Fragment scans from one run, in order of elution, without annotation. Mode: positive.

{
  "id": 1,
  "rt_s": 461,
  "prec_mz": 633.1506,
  "mz": [633.1489, 357.0687, 355.0699, 223.0647, 224.0660, 356.0695, 299.0687, 285.0089, 225.0525, 281.0564, 300.0669, 358.0690, 360.0258, 267.9968, 73.0485, 371.0991, 184.8919, 348.2531, 341.0157, 361.0259, 268.9991, 75.0468, 301.0583, 431.0869, 149.0450, 373.0990, 266.9972, 287.0041, 342.0117],
  "rel_int": [100, 6, 4, 3, 3, 3, 2, 2, 2, 2, 2, 2, 2, 1, 1, 1, 1, 1, 1, 1, 1, 1, 1, 1, 1, 1, 1, 1, 1]
}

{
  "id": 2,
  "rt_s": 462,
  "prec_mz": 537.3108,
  "mz": [537.3104, 282.2800, 283.2838, 256.2659, 184.8899, 311.2977, 264.2686],
  "rel_int": [100, 10, 3, 3, 2, 2, 2]
}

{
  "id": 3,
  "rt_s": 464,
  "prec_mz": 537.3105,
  "mz": [282.2813, 537.3129, 283.2841, 281.2969, 264.2658, 299.3063, 535.2672],
  "rel_int": [100, 30, 15, 13, 11, 7, 6]
}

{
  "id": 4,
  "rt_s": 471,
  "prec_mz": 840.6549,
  "mz": [840.6501, 664.6219, 282.2769, 508.3018, 682.6408, 665.6375, 266.2860, 646.6189, 509.3032, 300.2865, 279.2316, 284.2964, 286.0716, 559.5065, 683.6415],
  "rel_int": [100, 42, 19, 19, 17, 13, 13, 13, 12, 12, 9, 6, 6, 6, 5]
}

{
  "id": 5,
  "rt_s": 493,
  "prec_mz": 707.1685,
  "mz": [707.1680, 184.0743, 185.0780, 537.5487, 355.0710, 357.0671, 223.0627, 125.0002, 356.0741, 536.5419, 299.0631, 224.0689, 360.0247],
  "rel_int": [100, 56, 6, 5, 4, 4, 4, 4, 3, 3, 3, 2, 2]
}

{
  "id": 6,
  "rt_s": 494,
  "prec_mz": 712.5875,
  "mz": [709.1669, 710.1666, 694.5745, 695.5822, 696.5815, 537.5562],
  "rel_int": [100, 94, 17, 9, 5, 4]
}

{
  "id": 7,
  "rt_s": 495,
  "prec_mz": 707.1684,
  "mz": [707.1682, 184.0745, 357.0695, 355.0699, 361.0244, 536.5400, 301.0615, 356.0715, 185.0780, 223.0657, 343.0197, 373.0997, 358.0717, 694.5775, 431.0851, 300.0627, 149.0449, 287.0034, 224.0648, 286.0137, 282.0551, 225.0613, 359.0333, 371.0999, 534.5273, 299.0651, 285.0090, 342.0186, 207.0355, 341.0181, 281.0541, 269.0025, 73.0480],
  "rel_int": [100, 19, 5, 3, 3, 3, 3, 2, 2, 2, 2, 2, 2, 2, 2, 1, 1, 1, 1, 1, 1, 1, 1, 1, 1, 1, 1, 1, 1, 1, 1, 1, 1]
}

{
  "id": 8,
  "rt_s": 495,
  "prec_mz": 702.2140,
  "mz": [184.0746, 355.0698, 223.0651, 356.0711, 359.0304, 299.0631, 429.0889, 285.0097, 341.0186, 371.1010, 281.0536, 357.0700, 430.0915, 225.0434, 267.0016, 297.0823, 361.0262, 149.0454, 224.0636, 185.0782, 342.0158, 360.0295, 167.0548, 445.1185, 372.1045, 431.0870, 147.0661, 343.0195, 300.0637, 358.0680, 226.0444, 283.0470, 207.0352, 286.0083, 282.0555, 301.0597],
  "rel_int": [100, 76, 38, 31, 31, 30, 27, 21, 20, 19, 17, 14, 12, 11, 10, 10, 8, 8, 7, 7, 7, 7, 7, 7, 6, 6, 6, 6, 6, 6, 5, 5, 5, 5, 4, 4]
}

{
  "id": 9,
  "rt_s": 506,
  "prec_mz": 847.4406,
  "mz": [679.5259, 680.5278, 681.5344, 682.5280],
  "rel_int": [100, 38, 13, 4]
}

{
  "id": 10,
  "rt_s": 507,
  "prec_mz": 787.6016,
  "mz": [187.0377, 787.5970, 188.0413, 623.5503, 486.2673, 487.2654, 184.0748, 785.5780, 148.0051, 205.0485, 488.2780, 502.2633],
  "rel_int": [100, 57, 12, 12, 9, 9, 8, 6, 6, 6, 5, 5]
}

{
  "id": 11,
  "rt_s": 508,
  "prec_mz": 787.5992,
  "mz": [187.0376, 787.6007, 184.0734, 486.2684, 188.0394, 148.0065, 623.5423, 624.5551],
  "rel_int": [100, 39, 11, 11, 9, 8, 7, 6]
}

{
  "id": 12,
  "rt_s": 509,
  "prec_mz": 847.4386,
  "mz": [679.5308, 680.5325, 681.5224, 284.8223, 285.8144, 845.6185],
  "rel_int": [100, 62, 17, 6, 5, 5]
}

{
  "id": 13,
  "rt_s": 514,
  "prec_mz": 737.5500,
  "mz": [737.5558, 734.5706, 735.4937, 632.4363, 689.5130, 735.5993, 433.2350],
  "rel_int": [100, 11, 7, 5, 5, 5, 4]
}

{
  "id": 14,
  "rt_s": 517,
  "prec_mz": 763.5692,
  "mz": [763.5681, 167.0724, 480.2755, 207.1067, 488.2820, 464.2801, 337.2542, 761.5806, 181.0863, 123.1194, 313.2792],
  "rel_int": [100, 12, 5, 5, 4, 3, 3, 3, 2, 2, 2]
}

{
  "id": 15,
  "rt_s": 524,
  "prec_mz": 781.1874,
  "mz": [781.1875, 357.0681, 355.0698, 356.0718, 281.0527, 223.0637, 299.0641, 373.0994, 341.0188, 431.0876, 224.0668, 285.0106, 359.0294, 361.0268, 371.1035, 300.0647, 225.0442, 301.0583, 359.0648, 360.0267, 429.0942, 162.9090, 286.0126, 267.0042, 372.1073, 342.0190, 358.0711, 430.0907, 343.0197, 149.0464, 282.0524, 167.0581, 287.0115, 269.0001, 268.0032, 73.0480],
  "rel_int": [100, 8, 7, 6, 3, 3, 3, 3, 3, 3, 2, 2, 2, 2, 2, 2, 2, 2, 2, 2, 2, 2, 2, 2, 1, 1, 1, 1, 1, 1, 1, 1, 1, 1, 1, 1]
}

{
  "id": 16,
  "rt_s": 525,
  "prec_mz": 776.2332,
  "mz": [355.0705, 356.0715, 299.0633, 371.1013, 359.0301, 281.0517, 223.0658, 429.0891, 357.0668, 341.0186, 285.0125, 372.1019, 430.0881, 445.1209, 267.0005, 225.0449, 149.0469, 300.0625, 360.0302, 373.0933, 297.0841, 342.0198, 73.0471, 147.0664, 282.0526, 415.0372, 361.0291, 207.0321, 239.0972],
  "rel_int": [100, 35, 34, 32, 30, 29, 28, 23, 18, 17, 16, 15, 13, 10, 10, 9, 9, 8, 8, 7, 7, 7, 7, 6, 6, 5, 4, 4, 4]
}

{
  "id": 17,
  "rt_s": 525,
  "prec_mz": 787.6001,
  "mz": [784.1857, 785.1840, 187.0370, 787.5978, 188.0404, 623.5519, 486.2672, 205.0550, 783.1846],
  "rel_int": [100, 71, 62, 34, 9, 7, 6, 4, 4]
}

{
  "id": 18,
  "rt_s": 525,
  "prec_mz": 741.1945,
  "mz": [299.0630, 281.0519, 359.0299, 341.0185, 149.0454, 415.0371, 147.0658, 300.0646, 221.0852, 355.0696, 167.0570, 225.0452, 239.0957, 282.0522, 301.0613, 360.0316, 342.0215, 344.9789, 283.0497, 429.0892, 285.0121, 356.0717, 361.0247, 266.9987, 326.9680, 357.0689, 207.0317, 345.9788, 150.0458, 417.0334, 343.0172, 73.0483, 430.0912, 416.0376, 226.0439, 222.0860],
  "rel_int": [100, 66, 49, 41, 38, 37, 30, 28, 27, 25, 20, 19, 18, 17, 16, 13, 13, 12, 12, 11, 11, 11, 11, 10, 9, 8, 7, 7, 7, 7, 7, 7, 7, 6, 6, 5]
}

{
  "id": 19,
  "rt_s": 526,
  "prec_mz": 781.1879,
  "mz": [781.1867, 355.0703, 357.0687, 356.0710, 299.0645, 223.0641, 358.0648, 371.1017, 281.0494, 361.0233, 359.0289, 300.0633, 301.0632, 285.0131, 373.1016, 431.0881, 343.0138, 224.0656, 430.0927, 225.0601, 187.0393, 372.1064, 429.0844, 283.0508, 342.0182, 286.0069, 360.0301, 149.0459, 73.0485, 341.0168, 267.0020, 282.0508, 362.0272, 432.0834, 207.0367, 287.0125],
  "rel_int": [100, 11, 10, 5, 5, 4, 3, 3, 3, 3, 3, 3, 3, 3, 3, 2, 2, 2, 2, 2, 2, 2, 2, 2, 2, 2, 2, 2, 1, 1, 1, 1, 1, 1, 1, 1]
}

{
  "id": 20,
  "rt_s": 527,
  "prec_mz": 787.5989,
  "mz": [187.0375, 787.6025, 784.1857, 785.1843, 623.5585, 188.0411, 624.5515, 284.8130, 486.2650, 148.0054, 205.0498],
  "rel_int": [100, 58, 49, 33, 13, 11, 11, 8, 6, 6, 4]
}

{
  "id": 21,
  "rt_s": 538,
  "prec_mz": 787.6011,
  "mz": [187.0374, 787.5995, 623.5475, 784.1870, 785.5802, 624.5542, 188.0385, 486.2651],
  "rel_int": [100, 53, 10, 7, 5, 5, 5, 4]
}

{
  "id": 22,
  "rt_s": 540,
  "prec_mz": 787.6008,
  "mz": [187.0377, 787.5986, 188.0406, 623.5571, 148.0047, 205.0498, 624.5560],
  "rel_int": [100, 57, 15, 12, 5, 5, 4]
}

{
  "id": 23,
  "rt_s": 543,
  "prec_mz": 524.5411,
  "mz": [522.5974, 268.3017, 256.2650, 506.5311, 269.3040, 286.3124, 190.9054, 270.3186],
  "rel_int": [100, 72, 33, 15, 11, 10, 10, 6]
}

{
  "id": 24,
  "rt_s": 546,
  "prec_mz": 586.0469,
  "mz": [558.0170, 586.0456, 334.2437, 475.9930, 455.9902, 393.9659, 559.0216, 348.2581, 352.2626, 583.4190, 366.2575, 124.0054],
  "rel_int": [100, 56, 23, 17, 14, 9, 8, 7, 6, 6, 6, 5]
}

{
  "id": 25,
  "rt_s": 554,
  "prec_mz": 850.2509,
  "mz": [355.0711, 371.1025, 356.0720, 359.0288, 299.0634, 281.0532, 223.0639, 429.0878, 357.0701, 341.0193, 372.1019, 445.1214, 285.0112, 297.0838, 360.0284, 430.0903, 373.0946, 446.1215, 73.0481, 267.0004, 149.0459, 415.0389, 431.0877, 224.0661, 225.0464, 282.0534, 300.0602, 167.0556, 342.0166, 361.0293, 207.0336, 221.0855, 358.0688, 503.1043],
  "rel_int": [100, 41, 36, 29, 27, 24, 22, 20, 16, 15, 15, 13, 11, 11, 9, 9, 8, 7, 7, 7, 7, 7, 6, 6, 6, 6, 5, 5, 5, 5, 4, 4, 4, 4]
}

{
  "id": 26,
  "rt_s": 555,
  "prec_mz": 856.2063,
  "mz": [856.2065, 357.0675, 356.0702, 355.0718, 358.0688, 299.0657, 373.1022, 371.1021, 372.1009, 281.0528, 431.0862, 287.0096, 225.0589, 223.0663, 430.0865, 361.0267, 283.0498, 360.0265, 224.0666, 447.1154, 73.0472, 285.0093, 268.9959, 149.0473, 375.0888, 343.0166, 342.0211, 432.0841, 268.0030, 341.0262, 360.0739, 301.0592, 282.0475, 284.0505, 429.0908, 302.0655],
  "rel_int": [100, 19, 17, 12, 10, 7, 7, 7, 5, 5, 5, 5, 4, 4, 4, 4, 3, 3, 3, 3, 3, 3, 3, 3, 3, 3, 3, 3, 3, 3, 2, 2, 2, 2, 2, 2]
}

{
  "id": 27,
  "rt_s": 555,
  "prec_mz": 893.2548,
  "mz": [355.0713, 356.0735, 429.0872, 299.0622, 359.0298, 357.0691, 371.1027, 341.0200, 281.0510, 223.0666, 445.1218, 285.0099, 239.0960, 149.0453, 430.0885, 360.0332, 372.1041, 503.1077, 221.0848, 300.0633, 415.0341, 266.9998, 282.0525, 147.0667, 431.0874, 207.0329, 297.0861, 373.0871, 342.0167, 167.0576, 416.0401, 224.0694, 361.0280, 73.0485],
  "rel_int": [100, 29, 26, 25, 24, 23, 21, 17, 17, 16, 13, 11, 11, 11, 10, 9, 8, 8, 8, 7, 7, 7, 6, 6, 6, 6, 5, 5, 5, 5, 5, 5, 4, 4]
}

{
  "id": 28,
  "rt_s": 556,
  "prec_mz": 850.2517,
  "mz": [355.0703, 371.1016, 356.0745, 429.0915, 223.0661, 681.5412, 357.0723, 285.0123, 359.0309, 281.0537, 341.0167, 297.0819, 299.0637, 682.5507, 225.0472, 372.1016, 342.0132, 430.0929, 808.0052, 445.1212, 267.0020, 149.0461, 300.0614, 431.0898, 301.0592, 373.0992, 283.0509, 147.0666, 360.0317, 683.5600],
  "rel_int": [100, 30, 30, 22, 19, 15, 15, 14, 14, 13, 12, 12, 10, 9, 8, 8, 7, 7, 7, 7, 7, 7, 6, 5, 5, 5, 5, 5, 5, 5]
}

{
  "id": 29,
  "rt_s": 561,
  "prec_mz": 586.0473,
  "mz": [558.0173, 586.0446, 475.9935, 559.0233, 334.2417, 301.2117, 476.9966, 413.9833, 352.2512, 560.0230, 336.9480, 331.9516, 584.4784, 433.9893, 583.5155, 197.0666],
  "rel_int": [100, 37, 14, 9, 9, 7, 7, 6, 6, 5, 5, 5, 5, 5, 4, 4]
}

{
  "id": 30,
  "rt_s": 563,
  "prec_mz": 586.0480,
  "mz": [558.0169, 586.0471, 475.9940, 393.9704, 559.0165, 334.2457, 455.9868, 305.2457, 186.9637, 248.9821, 289.9481, 331.9519, 476.9985],
  "rel_int": [100, 46, 20, 12, 12, 10, 10, 7, 6, 6, 5, 5, 5]
}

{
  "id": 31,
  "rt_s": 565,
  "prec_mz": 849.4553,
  "mz": [681.5444, 682.5457, 683.5490, 175.1361],
  "rel_int": [100, 56, 14, 4]
}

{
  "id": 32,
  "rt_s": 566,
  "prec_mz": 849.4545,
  "mz": [681.5433, 682.5446, 683.5488, 355.0712],
  "rel_int": [100, 52, 13, 5]
}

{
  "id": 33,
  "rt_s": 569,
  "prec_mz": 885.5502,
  "mz": [607.2561, 608.2565, 547.2368, 548.2360, 606.2520, 885.5535, 609.2622, 579.2577],
  "rel_int": [100, 40, 17, 10, 9, 8, 7, 5]
}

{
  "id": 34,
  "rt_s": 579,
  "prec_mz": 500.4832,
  "mz": [500.4845, 123.0426, 295.1537, 121.0667],
  "rel_int": [100, 7, 5, 4]
}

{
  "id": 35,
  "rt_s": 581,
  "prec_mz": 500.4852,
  "mz": [500.4824, 225.0450, 123.0800, 207.0324, 95.0887, 223.0658],
  "rel_int": [100, 5, 5, 4, 4, 4]
}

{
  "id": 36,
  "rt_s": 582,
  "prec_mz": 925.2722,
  "mz": [355.0715, 922.0055, 356.0713, 371.1018, 429.0903, 299.0620, 359.0292, 341.0166, 357.0688, 223.0634, 445.1233, 430.0901, 372.1007, 281.0541, 373.0991, 285.0091, 923.0177, 431.0894, 300.0620, 358.0660, 297.0839, 342.0177, 224.0668, 266.9986, 360.0291, 447.1115, 147.0683, 361.0335, 446.1243, 301.0595],
  "rel_int": [100, 40, 38, 37, 29, 25, 23, 18, 18, 17, 16, 16, 15, 15, 14, 10, 9, 8, 8, 8, 7, 7, 7, 7, 6, 6, 5, 5, 4, 4]
}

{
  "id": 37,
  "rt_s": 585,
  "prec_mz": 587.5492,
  "mz": [587.5488, 558.0162, 586.0466, 475.9937, 455.9886, 393.9715, 413.9761, 334.2426, 585.0657, 331.9550, 559.0155, 494.0089, 585.4510, 585.5027, 306.2840, 584.5383, 269.9425],
  "rel_int": [100, 21, 9, 4, 3, 2, 2, 2, 2, 2, 2, 1, 1, 1, 1, 1, 1]
}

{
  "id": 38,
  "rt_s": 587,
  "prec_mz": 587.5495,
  "mz": [587.5487, 558.0165, 586.0493, 585.4517, 475.9997, 559.0180, 393.9729, 334.2430, 585.0611, 411.9835, 455.9987, 496.0057, 331.9490, 413.9789, 351.9626, 352.2522],
  "rel_int": [100, 14, 6, 5, 2, 2, 2, 1, 1, 1, 1, 1, 1, 1, 1, 1]
}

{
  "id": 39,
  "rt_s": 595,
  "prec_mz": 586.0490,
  "mz": [558.0165, 586.0457, 559.0200, 455.9960, 334.2387, 413.9815, 475.9957, 348.2617, 306.2855, 495.9980, 393.9677],
  "rel_int": [100, 29, 13, 11, 10, 10, 9, 7, 6, 6, 6]
}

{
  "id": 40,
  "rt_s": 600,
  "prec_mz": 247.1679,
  "mz": [124.0880, 148.0867, 125.0913, 165.1146, 163.1018, 107.0614, 212.8817],
  "rel_int": [100, 22, 10, 8, 6, 5, 4]
}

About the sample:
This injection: a blank or control run
